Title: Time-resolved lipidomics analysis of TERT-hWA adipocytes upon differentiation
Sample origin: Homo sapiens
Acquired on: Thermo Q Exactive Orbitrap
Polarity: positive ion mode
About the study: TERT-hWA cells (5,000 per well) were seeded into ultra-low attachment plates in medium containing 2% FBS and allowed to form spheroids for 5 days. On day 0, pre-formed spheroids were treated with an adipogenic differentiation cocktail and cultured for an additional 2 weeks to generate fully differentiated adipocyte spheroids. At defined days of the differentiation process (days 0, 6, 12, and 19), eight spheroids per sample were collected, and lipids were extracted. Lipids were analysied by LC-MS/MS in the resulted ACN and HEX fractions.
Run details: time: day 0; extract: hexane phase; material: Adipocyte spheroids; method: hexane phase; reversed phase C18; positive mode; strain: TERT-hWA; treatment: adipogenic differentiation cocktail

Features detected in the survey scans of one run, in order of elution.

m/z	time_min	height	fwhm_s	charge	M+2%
427.8472	28.57	8.1e4	640	-	-
456.8475	28.57	7.4e4	262	-	-
322.8688	28.57	6.5e4	111	-	-
386.2331	28.57	5.7e4	29	-	-
310.2007	28.57	5.5e4	21	-	-
284.2668	28.62	9.6e4	984	-	-
464.2936	28.62	9.1e4	592	-	-
498.4008	28.62	6.9e4	85	-	-
281.1000	28.62	5.8e4	29	-	-
287.1477	28.62	5.6e4	29	-	-
307.3043	28.62	5.4e4	26	-	-
336.2021	28.66	1.4e5	573	-	-
301.9007	28.66	1.1e5	710	-	-
320.2072	28.66	1.1e5	603	-	-
453.3986	28.66	1.0e5	795	-	-
328.2484	28.66	6.4e4	29	-	-
832.2420	28.66	5.9e4	69	-	-
594.6024	28.66	5.5e4	16	-	-
257.2115	28.66	5.0e4	29	-	-
527.4357	28.70	1.4e5	1040	-	-
274.1886	28.70	8.3e4	606	-	-
516.4271	28.70	6.0e4	37	-	-
415.3169	28.70	5.7e4	19	-	-
456.2304	28.75	6.4e4	492	-	-
278.1603	28.75	5.8e4	45	-	-
256.1625	28.75	5.7e4	34	-	-
339.2891	28.75	5.4e4	48	-	-
481.2852	28.75	4.9e4	26	-	-
285.1693	28.79	7.5e4	565	-	-
301.9884	28.84	6.8e4	127	-	-
684.8038	28.84	5.4e4	24	-	-
260.1861	28.88	1.5e5	600	-	-
304.2125	28.88	5.8e4	40	-	-
278.2694	28.92	7.4e4	915	-	-
268.1993	28.92	5.6e4	56	-	-
587.5491	28.92	5.5e4	61	-	-
291.1568	28.92	5.3e4	29	-	-
346.0321	28.92	5.0e4	42	-	-
439.8724	28.92	4.8e4	34	-	-
251.1638	28.97	1.1e5	758	-	-
